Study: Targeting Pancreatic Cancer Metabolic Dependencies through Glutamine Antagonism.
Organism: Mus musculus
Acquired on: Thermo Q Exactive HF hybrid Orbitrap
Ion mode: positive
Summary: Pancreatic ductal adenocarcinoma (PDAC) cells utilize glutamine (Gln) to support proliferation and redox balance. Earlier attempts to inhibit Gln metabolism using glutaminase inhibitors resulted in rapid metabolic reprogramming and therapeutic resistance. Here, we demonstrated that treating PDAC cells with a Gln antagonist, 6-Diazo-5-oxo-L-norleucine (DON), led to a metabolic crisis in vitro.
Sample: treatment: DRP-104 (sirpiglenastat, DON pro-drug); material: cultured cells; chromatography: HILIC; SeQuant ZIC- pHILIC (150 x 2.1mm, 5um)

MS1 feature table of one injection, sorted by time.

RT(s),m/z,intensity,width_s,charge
541,121.9148,1.9e5,7,-
541,121.9375,1.4e5,7,-
541,78.0371,1.3e5,5,-
541,78.0253,1.1e5,11,-
541,121.8935,1.0e5,8,-
541,78.0032,4.9e4,5,-
541,171.1381,4.4e4,15,-
541,811.6662,3.9e4,27,-
543,212.0403,2.0e5,7,-
543,121.9159,1.6e5,8,-
543,78.0146,1.1e5,6,-
543,118.1102,9.9e4,12,-
543,72.0706,5.4e4,11,-
544,121.9177,2.0e5,13,-
544,78.0382,1.7e5,5,-
544,487.6721,1.0e5,18,-
545,130.1855,3.0e5,7,-
545,116.0474,2.3e5,5,-
545,212.1500,1.9e5,5,-
545,307.0830,1.8e5,20,-
545,121.9400,1.8e5,5,-
545,153.0600,1.6e5,13,-
545,78.0384,1.4e5,5,-
545,209.1391,1.3e5,16,-
545,78.0152,1.3e5,14,-
545,116.0248,8.7e4,5,-
545,540.1640,8.3e4,12,-
545,78.0499,7.3e4,12,-
545,212.7672,6.2e4,33,-
545,206.1020,3.9e4,17,-
545,110.0351,3.9e4,17,-
547,78.0273,1.4e5,12,-
547,116.1154,1.2e5,5,-
547,350.1539,1.1e5,11,-
547,135.0301,7.8e4,12,-
547,174.0385,6.5e4,14,-
547,749.6203,4.6e4,11,-
547,495.1848,4.4e4,15,-
547,77.9931,4.3e4,19,-
548,116.3664,8.6e4,22,-
